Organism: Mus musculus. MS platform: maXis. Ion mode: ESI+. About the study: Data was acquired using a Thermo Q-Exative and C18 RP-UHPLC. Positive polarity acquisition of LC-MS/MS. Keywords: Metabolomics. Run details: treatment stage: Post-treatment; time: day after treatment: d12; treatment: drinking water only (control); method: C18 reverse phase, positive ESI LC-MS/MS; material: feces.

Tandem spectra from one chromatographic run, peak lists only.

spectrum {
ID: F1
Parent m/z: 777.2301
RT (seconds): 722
# mz,rel_int %
723.4937,57
665.4529,63
607.4163,69
606.4141,54
605.9340,52
605.4438,52
554.8822,66
554.3636,59
549.3724,55
547.8669,74
518.3512,63
496.8374,66
489.3370,81
460.8199,53
438.2940,82
433.2784,66
431.2904,100
380.2522,99
351.2307,76
186.1314,87
157.1179,54
99.0830,57
}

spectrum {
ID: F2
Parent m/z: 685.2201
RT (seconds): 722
# mz,rel_int %
685.2150,100
681.1484,13
675.2412,12
634.9673,10
569.8859,13
547.4169,10
541.3685,9
511.8405,12
505.3229,13
495.2339,16
475.3118,21
460.2932,9
455.2927,11
438.2834,16
417.7819,10
407.2639,10
388.7280,9
388.2498,10
374.2494,9
371.2404,10
343.2377,9
186.1229,9
}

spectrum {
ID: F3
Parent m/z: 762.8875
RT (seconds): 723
# mz,rel_int %
759.8633,41
743.7583,56
737.5288,57
728.5080,40
679.4748,82
612.4313,55
583.3998,47
525.3626,100
524.3428,56
496.8410,56
496.3354,48
467.8091,53
467.3063,100
447.2975,56
438.8040,49
438.2889,98
429.2904,64
409.7712,60
409.2725,52
380.2576,43
215.1516,53
157.1228,51
}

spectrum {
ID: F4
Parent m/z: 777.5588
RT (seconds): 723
# mz,rel_int %
735.0443,42
663.4460,47
576.3949,48
553.3821,49
547.3633,51
491.3230,58
489.3290,76
460.3052,61
438.2969,67
431.7920,66
409.7719,50
409.2688,69
402.2690,100
389.2512,42
380.2542,55
373.7507,55
373.2382,42
342.2281,59
219.1617,55
157.1239,66
117.0935,79
115.0753,69
}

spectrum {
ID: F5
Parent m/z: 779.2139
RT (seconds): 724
# mz,rel_int %
779.2131,100
679.4755,3
612.4291,3
576.3888,3
554.8857,3
554.3813,3
549.3711,3
525.3685,4
518.3503,4
517.3374,3
489.3252,3
467.3081,5
460.3066,3
447.2994,3
380.2432,3
373.7484,3
373.2368,3
313.2082,4
273.1705,3
233.1818,3
186.1280,3
90.9779,3
}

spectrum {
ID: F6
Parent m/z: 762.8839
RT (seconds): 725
# mz,rel_int %
737.5132,93
641.9391,43
621.4247,55
611.4130,60
563.3823,46
554.3774,66
525.3548,52
496.3380,78
467.3191,43
447.3012,74
438.8005,56
438.2959,100
429.2792,42
425.2672,48
409.7735,70
409.2757,90
389.2551,90
380.2505,71
351.7320,54
351.2252,61
215.1475,59
117.0938,62
}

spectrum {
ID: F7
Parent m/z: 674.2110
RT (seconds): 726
# mz,rel_int %
674.2110,100
648.9498,13
574.9033,15
563.3881,19
545.9111,17
526.3442,17
494.0093,13
467.2690,15
438.3044,16
437.1994,19
419.9343,14
392.2322,15
380.7617,15
380.3235,14
373.2396,20
371.2289,18
366.2358,16
354.2151,15
273.1997,14
196.9789,14
182.1010,16
173.1046,13
}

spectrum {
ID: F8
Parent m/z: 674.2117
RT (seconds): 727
# mz,rel_int %
674.2140,100
671.1776,16
669.9883,13
659.8488,14
642.9229,20
554.3981,18
525.3647,17
519.3445,16
504.3364,15
497.3441,16
496.3323,17
431.2745,15
404.3050,14
392.2523,15
389.2579,14
375.2421,18
373.2469,16
361.2202,25
359.2355,20
231.1105,15
224.1509,16
165.1067,14
}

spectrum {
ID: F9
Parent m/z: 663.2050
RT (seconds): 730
# mz,rel_int %
663.2000,100
637.4248,33
598.8913,20
598.4389,23
547.3616,22
525.3507,20
511.8448,20
454.3179,21
446.2907,23
431.2727,24
418.2741,24
398.9066,21
374.7345,22
373.2390,23
372.2372,21
366.1143,20
353.8898,23
285.1739,20
259.1731,23
255.0668,25
190.9078,20
103.0741,23
}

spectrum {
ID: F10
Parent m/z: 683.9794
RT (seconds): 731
# mz,rel_int %
680.9738,76
663.9554,65
652.4543,61
641.9475,66
610.1970,56
563.3755,58
554.3862,80
553.8550,58
525.3663,56
505.8203,100
496.8503,76
496.3445,70
496.1726,63
489.3178,54
479.2997,54
425.7721,69
417.7457,53
407.2266,73
402.9269,69
331.2011,53
321.2030,53
306.2009,58
}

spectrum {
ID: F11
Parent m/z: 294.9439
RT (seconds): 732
# mz,rel_int %
254.2799,10
250.2298,11
226.0747,9
213.9454,9
212.1631,11
211.9551,10
195.1142,10
181.1662,11
175.1141,8
158.9652,16
158.1041,9
153.9843,9
148.9646,13
143.9668,10
133.9801,11
125.9645,12
119.9586,17
118.9626,9
117.9613,100
116.9740,13
115.9663,94
90.9819,9
}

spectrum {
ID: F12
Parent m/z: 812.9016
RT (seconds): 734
# mz,rel_int %
812.9089,71
792.3977,19
765.5494,23
765.2007,60
764.9579,22
764.8802,60
764.5383,100
764.2112,49
763.6969,18
589.3896,22
569.3882,21
547.8832,19
539.3571,20
489.3551,19
482.3298,26
433.6602,19
408.2642,36
273.2013,19
233.1768,21
209.1423,20
186.1259,18
117.0966,32
}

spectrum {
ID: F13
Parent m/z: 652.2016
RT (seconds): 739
# mz,rel_int %
652.1998,100
585.0195,16
584.4102,18
583.4036,16
568.3871,18
504.8290,25
467.3079,25
454.2925,16
431.2908,16
425.9485,16
415.9557,19
402.2655,16
395.2556,15
382.2452,16
381.2392,20
366.2246,16
335.7219,16
323.2013,18
321.6984,16
237.1654,17
157.1232,15
133.0863,16
}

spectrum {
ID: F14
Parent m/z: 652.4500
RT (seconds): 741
# mz,rel_int %
652.4466,100
642.9317,22
641.9453,14
612.4141,18
605.0910,15
591.8918,21
555.8572,19
554.3899,21
541.0361,14
510.3410,19
507.3166,15
468.8005,16
438.2933,23
415.9478,15
395.9185,19
361.2164,15
357.8991,16
306.8693,15
275.1190,15
177.1324,16
117.0948,14
107.9710,20
}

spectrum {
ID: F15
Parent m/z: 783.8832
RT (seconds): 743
# mz,rel_int %
783.8856,100
764.8776,16
764.5392,19
764.2061,13
722.7545,11
679.4755,17
641.9454,11
554.3734,10
525.8843,14
525.3528,11
505.3317,9
496.3360,12
467.3117,9
447.2986,11
438.8062,16
438.2879,11
409.2782,13
400.7751,9
387.2132,12
380.7533,13
186.1241,15
157.1121,9
}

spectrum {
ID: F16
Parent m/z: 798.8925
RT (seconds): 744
# mz,rel_int %
798.8965,100
758.0374,13
757.8129,13
744.1985,14
732.9825,15
685.4729,13
621.4236,14
491.3226,21
489.3372,19
458.3051,14
439.7919,13
438.8002,18
430.1482,14
389.2513,20
375.2403,24
374.2425,16
342.2188,13
259.0933,16
237.1625,13
221.0100,13
175.1346,16
132.9923,13
}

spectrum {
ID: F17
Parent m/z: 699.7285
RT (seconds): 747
# mz,rel_int %
699.7258,100
681.9739,39
680.9671,32
662.7417,34
641.4412,34
568.3679,33
546.6918,37
518.8458,55
518.3524,35
511.8443,33
505.8416,32
497.3688,34
475.3180,33
468.8057,42
467.3021,43
421.2758,36
330.2080,39
285.8221,34
277.8459,40
176.9455,32
159.1130,35
100.0867,35
}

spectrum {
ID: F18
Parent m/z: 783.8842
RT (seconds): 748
# mz,rel_int %
783.8842,100
691.8519,4
680.4727,5
679.4564,7
621.4265,4
613.4318,4
611.9064,5
603.4138,4
583.9005,4
554.8870,5
554.3839,8
525.8611,4
525.3615,6
496.8470,8
496.3378,4
438.7961,5
438.2923,5
409.2728,7
380.2519,6
371.2379,4
244.1657,5
175.1346,4
}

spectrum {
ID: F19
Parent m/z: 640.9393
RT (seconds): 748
# mz,rel_int %
640.9370,100
639.3327,33
612.4524,23
545.3349,25
524.8593,22
471.3384,25
464.2953,23
448.3076,28
445.2989,31
445.2695,23
423.1953,22
391.2522,25
373.2346,34
366.2469,23
360.9362,21
352.2271,24
343.2155,24
331.2236,23
321.7052,22
289.7710,28
255.0607,25
104.0106,25
}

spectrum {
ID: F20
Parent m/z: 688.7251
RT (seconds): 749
# mz,rel_int %
688.7214,100
657.4241,14
651.9509,16
649.9727,14
628.4216,14
570.8835,15
555.3571,16
554.8767,14
482.6573,18
475.8074,15
467.9694,14
465.3026,16
440.2790,17
388.2577,15
381.2387,18
377.9156,18
367.2084,15
364.7381,16
233.8276,16
175.1364,19
151.0819,14
137.1042,18
}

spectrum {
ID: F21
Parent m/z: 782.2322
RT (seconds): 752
# mz,rel_int %
621.4116,36
612.4233,43
584.4155,34
583.4088,35
554.8771,45
554.3793,48
525.8594,33
525.3599,72
467.3227,50
466.3073,36
447.3004,100
438.8001,35
438.2968,33
430.2920,39
409.7782,37
408.2663,38
380.7567,32
380.2534,58
322.2027,29
186.1266,41
157.1231,49
117.0926,33
}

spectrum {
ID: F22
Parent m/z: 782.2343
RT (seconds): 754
# mz,rel_int %
737.5153,68
641.4614,34
613.4659,35
612.4284,37
563.3851,41
554.8891,37
526.3624,58
525.8622,33
525.3613,38
524.3465,35
497.3329,34
496.3427,53
467.8158,52
467.3110,60
447.3017,34
438.2945,39
409.7739,35
409.2721,100
389.2550,63
331.2265,44
273.1667,41
186.1271,64
}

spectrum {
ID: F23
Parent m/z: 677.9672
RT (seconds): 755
# mz,rel_int %
677.9696,100
641.9506,21
626.9322,21
591.4216,21
590.0010,21
555.8745,21
526.3619,20
525.8467,22
519.8488,31
516.8476,19
511.3395,22
496.3268,21
482.3078,34
466.9591,20
460.3051,29
441.1344,22
415.9510,22
409.2639,28
373.2306,21
343.2154,21
259.1695,21
208.1482,21
}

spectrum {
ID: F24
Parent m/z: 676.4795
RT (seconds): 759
# mz,rel_int %
669.5089,57
635.4382,60
593.3979,61
583.9128,52
562.3724,53
545.3723,53
533.8578,52
528.6864,56
525.3698,68
500.3034,50
500.0100,51
497.8151,53
467.3209,54
454.9749,100
447.3030,54
445.2949,54
430.9519,55
409.2763,84
400.2772,55
392.9293,50
285.1165,58
139.0807,58
}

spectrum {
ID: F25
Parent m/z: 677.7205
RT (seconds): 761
# mz,rel_int %
677.7198,100
673.9722,14
664.4454,16
643.4575,12
598.4181,14
548.3625,12
547.8691,15
537.3757,13
525.3537,20
518.3599,14
496.8411,12
488.8142,12
460.3041,23
446.2904,12
445.3040,12
438.3037,23
431.7661,13
431.2912,13
389.2541,15
322.7086,14
184.8977,12
90.9004,12
}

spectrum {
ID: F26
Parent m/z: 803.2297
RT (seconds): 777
# mz,rel_int %
803.2310,100
795.5732,10
765.8228,8
740.3194,7
737.5140,11
679.4758,7
574.4073,7
563.3849,11
497.8651,7
496.3464,11
447.3009,13
409.2698,7
408.2625,12
389.2690,7
331.2164,8
291.2247,7
186.1283,8
175.1349,7
157.1035,8
117.0937,8
99.0847,8
97.0276,8
}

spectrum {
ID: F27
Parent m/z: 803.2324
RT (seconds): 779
# mz,rel_int %
803.2294,100
801.5728,6
795.5554,11
669.9828,6
641.9651,6
612.4111,6
583.8901,7
583.3960,8
525.8520,11
496.8415,11
496.3264,14
467.8211,8
467.3102,12
409.7755,6
409.2758,15
380.2578,8
329.2407,8
230.0404,6
226.9656,6
215.1484,8
157.1058,6
99.0828,6
}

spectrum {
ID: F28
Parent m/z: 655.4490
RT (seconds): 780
# mz,rel_int %
655.4510,100
637.3188,35
621.4423,35
612.4231,54
593.1928,37
591.3930,44
565.0502,33
547.3704,34
541.3730,38
504.3357,36
496.3344,33
487.0757,40
410.2823,34
408.2594,34
402.2684,38
389.2260,31
381.2467,32
380.2413,32
372.9046,37
330.1031,35
326.1240,33
163.0007,32
}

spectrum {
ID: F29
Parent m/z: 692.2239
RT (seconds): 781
# mz,rel_int %
692.2238,100
642.4281,17
583.4059,25
577.8860,20
525.3730,18
505.3541,18
493.3377,30
468.3137,19
467.3206,22
461.2976,26
435.2928,19
409.2803,22
395.7638,18
391.2878,18
373.2386,18
359.7213,23
353.2279,18
350.2303,20
342.2256,18
301.2133,19
284.7407,17
243.8211,17
}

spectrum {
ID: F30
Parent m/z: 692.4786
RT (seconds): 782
# mz,rel_int %
692.4720,100
577.9000,42
547.8771,43
547.3654,59
525.3408,51
518.8565,42
504.3354,45
468.3047,69
411.9508,54
402.2700,48
401.9253,46
391.2639,44
379.7457,53
375.2343,42
374.2415,44
373.2329,46
371.2448,43
354.9784,49
243.1571,54
221.0045,50
186.1269,44
108.0927,45
}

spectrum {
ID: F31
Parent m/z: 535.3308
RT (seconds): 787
# mz,rel_int %
535.3344,100
532.3954,11
465.2989,12
381.8062,12
373.2467,10
369.0110,11
355.2862,12
334.0413,12
324.0919,10
317.1719,11
301.2168,16
289.1389,11
283.0896,14
246.1364,11
239.0736,10
206.9909,11
184.0298,13
170.0605,11
167.0152,9
119.9534,15
111.0122,12
90.9742,11
}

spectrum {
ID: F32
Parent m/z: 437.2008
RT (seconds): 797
# mz,rel_int %
437.2010,100
435.3309,18
435.1715,10
406.2774,11
389.2062,10
343.0903,10
327.2289,16
325.2141,24
313.1130,16
303.1278,18
303.0846,12
285.1165,11
273.1469,11
269.0358,18
255.1337,11
223.1040,12
207.0197,10
177.0553,14
173.0174,15
162.9930,10
157.0258,11
135.0080,12
}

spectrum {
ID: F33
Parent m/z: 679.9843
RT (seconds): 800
# mz,rel_int %
678.4579,66
591.4025,69
584.3987,68
547.3609,80
545.3721,68
513.6735,63
511.3350,65
496.8125,75
496.3472,75
459.3036,99
439.2827,68
397.9299,100
383.2171,66
381.2407,78
372.3748,67
358.2408,67
323.7086,67
249.1832,66
219.1634,63
186.1277,75
181.0936,62
175.0086,94
}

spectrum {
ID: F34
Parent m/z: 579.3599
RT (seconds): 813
# mz,rel_int %
579.3607,100
577.3060,10
445.2403,10
443.1244,10
415.1286,10
411.1901,15
390.0814,11
384.1985,11
374.2416,12
363.0355,12
357.1844,11
343.2273,11
328.2362,14
327.2332,18
302.2097,10
257.0266,11
256.1000,10
255.0533,10
229.0523,12
221.0067,10
144.9151,12
95.0928,11
}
